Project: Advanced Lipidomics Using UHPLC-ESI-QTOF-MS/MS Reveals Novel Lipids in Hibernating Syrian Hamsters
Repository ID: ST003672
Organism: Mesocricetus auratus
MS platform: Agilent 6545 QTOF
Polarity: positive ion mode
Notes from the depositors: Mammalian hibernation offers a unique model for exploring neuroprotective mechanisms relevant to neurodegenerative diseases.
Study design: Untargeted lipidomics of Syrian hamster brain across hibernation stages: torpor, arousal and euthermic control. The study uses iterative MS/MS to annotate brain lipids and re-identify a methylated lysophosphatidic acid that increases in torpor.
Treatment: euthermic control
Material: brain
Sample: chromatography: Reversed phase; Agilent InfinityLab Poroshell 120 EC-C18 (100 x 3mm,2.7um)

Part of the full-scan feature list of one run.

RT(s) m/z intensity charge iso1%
707 668.561 1.1e4 1 56
707 589.531 9.9e3 1 44
708 833.667 9.8e3 - -
709 802.635 6.6e4 1 43
709 774.538 2.3e4 1 45
709 691.527 2.0e4 1 46
709 836.659 1.9e4 1 51
709 833.611 1.2e4 - -
709 704.558 1.1e4 1 41
709 589.461 1.0e4 1 36
709 868.735 8.4e3 1 57
710 730.576 5.8e5 1 39
710 752.557 1.0e5 1 38
710 788.625 7.8e4 - -
710 686.572 6.1e4 1 46
710 772.621 4.9e4 1 45
710 830.676 1.6e4 1 47
710 727.596 1.2e4 - -
710 861.688 1.1e4 1 25
711 884.732 1.1e6 1 56
711 858.715 1.8e5 1 47
711 782.651 1.7e5 1 47
711 1674.328 5.3e4 1 107
711 798.638 3.4e4 1 48
711 664.625 3.2e4 1 43
711 1648.311 2.0e4 1 108
711 670.577 9.4e3 1 50
711 856.690 8.3e3 1 52
712 826.679 1.3e6 1 52
712 848.661 9.7e5 1 53
712 808.669 9.1e5 1 53
712 756.592 5.8e5 1 43
712 800.661 2.2e5 1 46
712 822.644 1.7e5 1 43
712 814.645 5.9e4 1 48
712 748.622 5.6e4 1 41
712 864.633 3.3e4 1 50
712 646.613 2.8e4 1 39
712 644.561 1.2e4 - -
712 1582.257 9.6e3 - -
712 930.661 8.6e3 1 54
713 774.638 2.1e5 1 40
713 778.573 7.2e4 1 40
713 866.662 2.8e4 1 48
713 577.519 2.2e4 1 44
713 825.620 7.0e3 - -
714 667.528 1.7e5 1 39
714 612.557 5.0e4 1 34
714 645.546 3.6e4 - -
714 617.512 3.5e4 1 41
714 873.267 3.1e4 1 77
714 627.534 2.2e4 1 46
714 683.501 2.1e4 1 43
714 832.240 1.7e4 - -
714 640.588 1.3e4 - -
714 515.413 9.1e3 1 41
714 796.619 9.0e3 1 51
715 662.573 4.8e5 1 42
715 652.636 3.3e5 1 39
715 594.582 7.8e4 1 42
715 576.571 4.4e4 1 42
715 616.564 1.7e4 1 42
715 783.610 1.7e4 1 29
715 703.598 1.6e4 1 43
715 341.305 1.5e4 - -
715 620.597 1.4e4 1 41
715 620.562 1.0e4 - -
715 804.587 9.2e3 1 49
715 603.535 6.9e3 1 43
716 810.684 1.0e6 1 50
716 868.737 9.9e5 1 57
716 832.667 9.9e5 1 53
716 792.672 1.6e5 1 45
716 678.651 5.4e4 1 42
716 784.665 3.5e4 1 49
716 806.649 3.2e4 1 47
716 638.572 1.3e4 1 49
716 914.666 1.2e4 - -
716 648.628 1.1e4 - -
717 813.687 9.7e5 1 51
717 835.669 1.4e5 - -
717 787.669 4.8e4 1 53
717 917.667 8.3e3 1 50
717 581.561 8.2e3 - -
718 850.675 2.1e5 1 47
718 828.693 2.0e5 1 61
718 704.667 1.2e5 1 46
718 802.677 1.1e5 1 67
718 790.633 8.7e4 1 44
718 886.745 4.6e4 1 54
718 860.729 2.5e4 1 52
718 849.684 1.9e4 - -
718 775.605 1.3e4 - -
718 666.639 9.6e3 - -
718 812.614 7.9e3 - -
718 796.583 7.3e3 1 45
719 816.650 4.9e5 1 46
719 874.702 1.9e5 1 52
719 824.659 1.0e5 1 46
719 862.675 4.6e4 1 52
719 800.618 2.9e4 1 48
719 840.688 2.3e4 - -
719 668.619 2.1e4 1 42
719 767.600 1.7e4 1 46
719 822.681 1.7e4 1 57
719 839.634 1.6e4 - -
719 744.590 1.5e4 1 50
719 898.745 1.4e4 1 55
719 141.139 1.2e4 - -
719 762.644 1.2e4 1 51
719 822.599 7.8e3 1 50
720 836.664 1.5e5 1 43
720 842.664 1.3e5 1 45
720 900.717 4.7e4 1 51
720 796.667 4.1e4 1 56
720 793.617 3.0e4 1 44
720 770.608 1.4e4 - -
720 864.646 1.0e4 1 56
721 808.622 3.0e4 1 54
721 830.603 9.4e3 1 52
722 834.681 3.3e5 - -
722 721.508 2.9e5 1 44
722 870.752 2.3e5 1 49
722 812.698 2.0e5 - -
722 808.663 2.9e4 1 50
722 844.734 2.0e4 1 48
722 113.108 2.0e4 1 9
722 786.681 1.8e4 1 55
722 680.666 1.2e4 1 43
722 696.650 9.4e3 - -
723 663.454 8.3e4 1 42
723 947.286 4.6e4 1 82
723 846.679 2.9e4 1 49
723 824.696 1.6e4 1 62
723 882.750 1.4e4 1 64
723 906.259 1.3e4 - -
723 574.469 1.3e4 1 27
723 907.259 1.2e4 1 89
723 670.578 7.9e3 1 39
724 815.701 1.5e5 1 50
724 837.683 3.3e4 1 83
724 692.666 3.0e4 1 48
724 820.663 1.4e4 1 48
724 127.123 1.2e4 1 12
724 953.733 8.5e3 1 62
724 798.674 7.7e3 - -
724 667.645 7.5e3 - -
725 672.592 9.3e3 1 49
725 789.682 8.8e3 1 49
726 651.651 1.6e4 1 46
726 690.604 8.4e3 1 45
726 827.700 8.2e3 - -
727 850.676 3.5e5 1 47
727 758.607 3.1e5 1 42
727 828.694 8.3e4 1 50
727 780.588 8.2e4 1 45
727 886.746 7.4e4 1 49
727 810.683 6.7e4 1 52
727 876.690 2.5e4 1 51
727 802.570 2.5e4 1 49
727 866.648 2.3e4 1 53
727 937.739 1.4e4 1 63
727 818.665 8.1e3 - -
727 854.707 7.1e3 - -
728 784.622 1.2e5 1 45
728 806.603 3.2e4 1 49
728 828.585 1.2e4 1 45
729 554.551 2.0e5 1 33
729 573.466 3.5e4 - -
729 532.439 1.4e4 - -
729 830.664 1.3e4 1 54
729 800.653 1.1e4 1 58
729 856.680 8.6e3 1 55
729 810.637 7.4e3 - -
730 647.459 8.7e4 1 42
730 645.543 4.1e4 1 35
730 640.588 2.1e4 1 43
730 661.517 1.3e4 1 41
730 605.550 9.5e3 - -
731 834.680 6.7e4 1 46
731 812.697 3.1e4 - -
731 870.750 1.6e4 1 56
732 706.684 6.8e5 1 47
732 648.629 9.5e4 1 44
732 670.611 7.0e4 1 39
732 630.618 4.4e4 1 44
732 680.666 2.3e4 1 43
732 1021.304 2.1e4 1 92
732 686.584 1.1e4 1 50
733 609.593 1.1e4 1 46
734 802.668 2.4e4 1 49
734 852.689 2.2e4 - -
734 830.704 1.3e4 - -
734 821.646 1.2e4 1 52
734 831.706 1.1e4 1 41
735 795.631 1.0e4 1 46
735 772.621 8.5e3 1 53
736 815.702 1.6e4 1 62
736 1088.835 1.1e4 1 66
736 1114.851 8.8e3 1 77
